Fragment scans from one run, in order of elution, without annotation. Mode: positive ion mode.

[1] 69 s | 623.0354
x = [289.944,331.953,351.958,373.962,393.971,413.979,415.971,455.989,475.990,477.989,540.006,541.012,558.016,623.032];
I = [4,7,7,4,16,10,13,12,13,28,75,8,25,100];

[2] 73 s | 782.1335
x = [144.079,145.082,157.082,161.107,162.108,163.111,559.002,622.024,735.782];
I = [100,12,3,48,4,5,4,32,4];

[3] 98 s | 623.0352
x = [289.945,331.953,351.959,393.970,413.976,415.973,455.986,457.987,475.992,477.989,540.005,541.009,558.019,623.032];
I = [5,7,6,15,10,11,13,5,13,37,80,8,29,100];

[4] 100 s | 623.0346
x = [331.952,351.958,393.969,413.978,415.972,455.988,457.982,475.992,477.989,478.988,540.006,541.006,558.018,623.032];
I = [7,6,14,8,9,12,4,22,28,4,86,9,23,100];

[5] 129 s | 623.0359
x = [289.942,331.953,351.960,393.971,413.978,415.972,455.987,457.984,475.992,477.989,540.005,541.006,558.016,623.032];
I = [5,7,6,17,9,13,13,6,15,33,87,8,30,100];

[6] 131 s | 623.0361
x = [269.936,289.941,331.954,351.959,393.972,413.976,415.973,455.986,475.993,477.988,540.006,541.009,558.014,623.032];
I = [5,4,10,6,19,11,11,15,19,38,86,10,31,100];

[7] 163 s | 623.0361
x = [269.936,289.943,331.956,351.958,393.970,413.975,415.973,455.987,475.995,477.989,540.006,541.005,558.015,623.033];
I = [4,7,7,5,18,10,10,11,16,33,82,11,31,100];

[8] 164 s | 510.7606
x = [70.065,110.069,130.049,133.060,213.086,214.086,230.113,231.117,232.123,240.115,436.190,454.208,482.199,483.209];
I = [11,8,3,5,5,5,100,8,4,3,4,7,24,3];

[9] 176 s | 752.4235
x = [126.050,129.051,227.170,332.142,429.200,430.200,526.251,527.254,528.259,602.570,752.415];
I = [4,9,5,8,30,5,100,38,10,5,7];

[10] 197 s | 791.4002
x = [120.079,259.107,276.137,358.196,359.202,389.183,416.192,434.202,459.242,498.259,660.302,773.379,774.378,791.397];
I = [8,7,15,100,39,8,17,18,7,10,10,7,6,52];

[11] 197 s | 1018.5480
x = [181.020,298.148,516.223,719.355,796.413,797.405,798.405,814.423,815.438,832.447,833.444,1015.486,1016.486,1018.545];
I = [10,11,24,17,18,63,19,36,15,40,31,100,62,52];

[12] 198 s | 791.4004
x = [127.038,227.103,228.102,276.133,358.195,359.199,434.202,435.197,459.247,498.252,516.269,660.296,773.385,791.393];
I = [6,10,5,17,100,16,20,9,10,6,5,13,6,38];

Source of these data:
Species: Homo sapiens
Instrument: maXis
Preparation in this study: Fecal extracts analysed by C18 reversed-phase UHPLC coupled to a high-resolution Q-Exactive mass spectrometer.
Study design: Untargeted metabolomics of human fecal samples from people with inflammatory bowel disease (Crohn's disease, ulcerative colitis) and healthy people, to relate metabolite profiles to disease group and severity. Runs include extraction blanks, no-injection blanks and standard mixes.
Material: feces
Clinical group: Crohn's disease
Project: IBD Severity Part 2 Human Samples
MassIVE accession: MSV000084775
